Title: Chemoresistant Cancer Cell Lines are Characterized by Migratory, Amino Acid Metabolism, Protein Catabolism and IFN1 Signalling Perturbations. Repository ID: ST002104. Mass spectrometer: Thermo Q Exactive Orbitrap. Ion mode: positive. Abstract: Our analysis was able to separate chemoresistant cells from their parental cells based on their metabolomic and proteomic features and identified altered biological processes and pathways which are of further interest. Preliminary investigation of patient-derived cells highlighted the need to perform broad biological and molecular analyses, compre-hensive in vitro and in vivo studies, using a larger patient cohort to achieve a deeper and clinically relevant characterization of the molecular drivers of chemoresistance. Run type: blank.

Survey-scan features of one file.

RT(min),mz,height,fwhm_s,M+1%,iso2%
20.79,712.080,3.4e5,7,-,-
20.79,226.888,2.6e5,52,-,-
20.79,168.123,2.1e5,14,-,-
20.79,137.984,1.7e5,12,-,-
20.79,284.222,1.5e5,13,-,-
20.79,218.895,1.4e5,8,-,-
20.80,186.124,1.9e5,11,-,-
20.80,686.285,1.5e5,6,-,-
20.82,195.122,6.1e5,62,-,-
20.82,145.097,1.5e5,25,-,-
20.83,92.071,2.5e5,9,-,-
20.83,462.849,2.2e5,7,-,-
20.83,239.127,1.8e5,19,-,-
20.85,498.401,4.8e5,112,32,-
20.85,160.917,3.9e5,74,-,-
20.85,217.068,2.6e5,47,-,-
20.85,340.192,2.0e5,18,-,-
20.86,97.991,7.5e5,53,-,-
20.86,709.790,4.1e5,13,-,-
20.86,158.922,1.5e5,38,-,-
20.86,172.116,1.5e5,6,-,-
20.88,144.934,3.7e5,7,-,-
20.88,472.377,3.1e5,60,-,-
20.88,308.092,1.8e5,14,-,-
20.88,153.859,1.8e5,20,-,-
20.88,242.951,1.6e5,5,-,-
20.88,239.139,1.5e5,9,-,-
20.89,166.980,9.7e5,161,-,-
20.89,139.050,2.0e5,29,-,-
20.89,96.957,2.0e5,19,-,-
20.89,340.315,1.8e5,8,-,-
20.89,103.951,1.7e5,18,-,-
20.91,144.967,8.7e5,26,-,-
20.91,710.078,4.9e5,19,-,-
20.91,164.912,2.2e5,17,-,-
20.91,616.429,1.4e5,8,-,-
20.93,212.129,2.0e5,21,-,-
20.93,102.091,1.7e5,17,-,-
20.94,131.970,1.9e5,35,-,-
20.96,146.964,3.9e5,35,-,-
20.96,340.204,2.5e5,17,-,-
20.96,138.055,2.2e5,28,-,-
20.96,122.970,1.8e5,24,-,-
20.96,144.103,1.7e5,5,-,-
20.96,90.055,1.3e5,8,-,-
20.97,228.885,1.8e5,18,-,-
20.99,151.862,1.9e5,30,-,-
21.00,701.493,1.2e6,19,37,-
21.00,184.920,4.8e5,6,-,-
21.00,395.215,4.3e5,55,-,-
21.00,234.134,2.4e5,34,-,-
21.00,344.646,2.2e5,6,-,-
21.00,114.092,2.0e5,37,-,-
21.00,342.265,1.7e5,13,-,-
21.00,235.081,1.7e5,8,-,-
21.00,236.073,1.7e5,7,-,-
21.00,232.191,1.6e5,7,-,-
21.00,168.069,1.5e5,9,-,-
21.02,340.303,3.3e5,8,-,-
21.02,202.922,3.0e5,16,-,-
21.02,137.984,2.1e5,8,-,-
21.04,186.124,1.9e5,17,-,-
21.04,239.127,1.3e5,7,-,-
21.04,520.332,1.2e5,13,-,-
21.05,240.883,1.4e5,7,-,-
21.05,188.128,1.4e5,17,-,-
21.07,400.244,2.5e5,51,-,-
21.07,146.957,2.4e5,7,-,-
21.07,706.227,1.8e5,10,-,-
21.07,343.166,1.8e5,18,-,-
21.07,113.071,1.7e5,35,-,-
21.08,145.008,3.3e5,8,-,-
21.08,103.950,1.4e5,8,-,-
21.10,621.444,3.4e5,6,-,-
21.10,100.112,2.6e5,6,-,-
21.11,285.817,1.8e5,18,-,-
21.11,184.073,1.4e5,15,-,-
21.13,145.029,5.3e5,40,-,-
21.13,418.291,4.3e5,56,-,-
21.13,147.028,2.5e5,38,-,-
21.13,374.101,1.9e5,8,-,-
21.13,215.036,1.7e5,24,-,-
21.13,105.957,1.5e5,17,-,-
21.13,106.957,1.2e5,9,-,-
21.14,331.813,1.8e5,8,-,-
21.14,153.860,1.1e5,8,-,-
21.16,139.018,7.9e5,292,-,-
21.16,100.112,2.7e5,8,-,-
21.16,103.951,1.7e5,7,-,-
21.18,144.963,1.0e6,15,-,-
21.18,272.233,5.3e5,98,-,-
21.18,146.996,5.0e5,12,-,-
21.18,258.110,2.1e5,43,-,-
21.18,235.080,1.7e5,46,-,-
21.19,159.113,2.1e5,23,-,-
21.19,133.960,1.5e5,27,-,-
21.21,146.933,2.2e5,39,-,-
21.21,335.809,1.7e5,8,-,-
21.22,340.303,3.0e5,22,-,-
21.22,264.861,1.7e5,24,-,-
21.22,375.101,1.2e5,4,-,-
21.24,145.004,5.7e5,8,-,-
21.24,164.930,4.7e5,103,-,-
21.24,130.050,1.4e5,8,-,-
21.24,145.098,1.2e5,8,-,-
21.24,236.073,1.2e5,8,-,-
21.25,239.139,2.0e5,9,-,-
21.25,145.009,1.7e5,11,-,-
21.25,462.851,1.4e5,12,-,-
21.27,686.284,2.5e5,65,-,-
21.27,276.195,1.5e5,17,-,-
21.27,161.950,1.3e5,44,-,-
21.27,111.044,1.0e5,17,-,-
21.29,100.112,2.5e5,6,-,-
21.29,383.218,2.4e5,18,-,-
21.29,147.029,2.0e5,10,-,-
21.29,188.128,1.9e5,7,-,-
21.29,186.912,1.8e5,34,-,-
21.29,189.179,1.4e5,19,-,-
21.30,165.983,2.7e5,52,-,-
21.30,106.957,1.3e5,8,-,-
21.32,146.971,4.6e5,29,-,-
21.32,147.003,3.1e5,11,-,-
21.32,123.040,2.6e5,71,-,-
21.33,241.917,2.1e5,36,-,-
21.33,138.055,1.5e5,10,-,-
21.33,263.146,1.4e5,39,-,-
21.33,249.157,1.3e5,16,-,-
21.33,92.058,1.3e5,61,-,-
21.33,176.962,1.2e5,8,-,-
21.35,145.001,6.7e5,8,-,-
21.35,142.980,1.6e5,29,-,-
21.35,96.957,1.2e5,43,-,-
21.36,685.281,7.1e5,66,-,-
21.36,100.112,2.8e5,14,-,-
21.36,374.101,2.3e5,26,-,-
21.36,268.191,1.7e5,29,-,-
21.36,228.885,1.1e5,10,-,-
21.38,119.060,1.9e5,99,-,-
21.38,195.088,1.4e5,15,-,-
21.38,520.333,1.4e5,9,-,-
21.40,621.443,2.1e5,8,-,-
21.40,372.249,2.1e5,56,-,-
21.40,130.050,1.4e5,12,-,-
21.41,355.223,2.7e5,35,-,-
21.41,130.159,1.2e5,8,-,-
21.43,383.218,1.6e5,16,-,-
21.44,144.960,5.4e5,12,-,-
21.44,724.568,2.5e5,41,-,-
21.44,239.139,1.4e5,7,-,-
21.44,139.050,1.4e5,16,-,-
21.44,145.097,1.3e5,31,-,-
21.44,456.352,1.3e5,9,-,-
21.46,448.689,5.0e5,17,-,-
21.46,510.198,3.4e5,38,-,-
21.46,146.964,2.1e5,8,-,-
21.46,324.826,1.5e5,42,-,-
21.46,190.108,1.2e5,26,-,-
21.46,244.202,1.0e5,7,-,-
21.46,90.055,9.8e4,7,-,-
21.47,120.102,1.8e5,33,-,-
21.47,130.086,1.1e5,7,-,-
21.47,189.881,9.8e4,9,-,-
21.49,212.129,1.9e5,11,-,-
21.49,139.969,1.1e5,9,-,-
21.49,239.932,1.1e5,7,-,-
21.49,232.191,1.0e5,8,-,-
21.49,172.097,8.9e4,9,-,-
21.51,146.935,1.4e5,42,-,-
21.52,144.938,3.4e5,27,-,-
21.52,233.927,1.6e5,10,-,-
21.52,144.103,1.2e5,18,-,-
21.54,144.963,4.7e5,4,-,-
21.55,145.031,3.1e5,30,-,-
21.55,343.166,1.4e5,22,-,-
21.57,357.283,1.6e5,17,-,-
21.57,146.081,1.5e5,18,-,-
21.58,217.950,2.1e5,145,-,-
21.60,710.220,2.3e5,17,-,-
21.60,184.073,9.2e4,13,-,-
21.62,130.962,1.3e5,9,-,-
21.62,449.191,1.2e5,9,-,-
21.62,158.097,1.1e5,7,-,-
21.62,222.872,1.0e5,8,-,-
21.62,300.265,9.7e4,11,-,-
21.63,145.027,3.7e5,22,-,-
21.63,709.792,1.5e5,9,-,-
21.63,417.775,1.2e5,6,-,-
21.65,145.004,5.6e5,6,-,-
21.65,146.962,2.3e5,19,-,-
21.65,138.055,1.2e5,27,-,-
21.66,264.861,1.7e5,28,-,-
21.66,343.306,1.5e5,29,-,-
21.66,188.128,1.4e5,34,-,-
21.66,212.149,1.2e5,14,-,-
21.66,342.265,1.2e5,9,-,-
21.68,144.998,5.9e5,9,-,-
21.68,144.959,3.5e5,8,-,-
21.68,240.883,2.0e5,80,-,-
21.68,828.253,1.5e5,9,-,-
